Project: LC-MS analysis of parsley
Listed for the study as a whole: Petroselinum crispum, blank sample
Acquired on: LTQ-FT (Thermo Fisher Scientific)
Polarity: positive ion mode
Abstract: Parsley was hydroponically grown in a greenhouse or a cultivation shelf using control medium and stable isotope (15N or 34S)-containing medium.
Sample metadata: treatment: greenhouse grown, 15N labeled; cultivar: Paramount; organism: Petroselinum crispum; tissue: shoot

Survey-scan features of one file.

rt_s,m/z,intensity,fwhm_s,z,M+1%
2822,207.0863,1.7e4,78,-,-
2826,475.2167,4.6e4,18,-,-
2826,401.1818,3.8e4,19,-,-
2826,802.4133,2.1e4,35,-,-
2830,548.3480,1.8e5,15,-,-
2830,498.2547,1.6e5,15,1,23
2830,339.0920,1.2e5,19,-,-
2830,729.2774,5.0e4,22,-,-
2830,525.2699,4.8e4,15,-,-
2830,632.2552,4.4e4,18,-,-
2830,769.3889,3.3e4,37,-,-
2830,537.1224,3.2e4,22,-,-
2830,613.2844,2.6e4,19,-,-
2833,510.2549,1.7e5,23,1,30
2833,417.1636,7.6e4,19,-,-
2833,639.2597,7.1e4,71,1,38
2833,783.2011,4.3e4,15,-,-
2833,455.1324,2.7e4,19,-,-
2833,946.4440,2.5e4,23,-,-
2837,492.2438,1.1e5,23,-,-
2837,1245.3168,6.4e4,22,1,57
2837,375.2018,3.2e4,15,-,-
2841,476.2497,1.3e5,19,1,22
2845,436.2180,1.8e5,24,1,18
2845,667.2563,1.0e5,20,1,39
2845,1215.3029,5.8e4,31,-,-
2845,477.1396,5.8e4,19,-,-
2845,609.3480,3.9e4,28,-,-
2845,419.1907,3.5e4,31,-,-
2845,566.3163,3.2e4,19,-,-
2848,479.1184,1.4e5,28,1,25
2848,372.2585,3.5e4,16,-,-
2848,592.2235,3.0e4,28,-,-
2848,509.1296,2.0e4,20,-,-
2852,697.1614,1.3e5,16,1,35
2852,525.3631,1.2e5,24,1,27
2852,460.2181,4.9e4,16,-,-
2852,597.1672,2.1e4,23,-,-
2857,425.2347,2.0e5,20,1,29
2857,451.0875,1.1e5,20,-,-
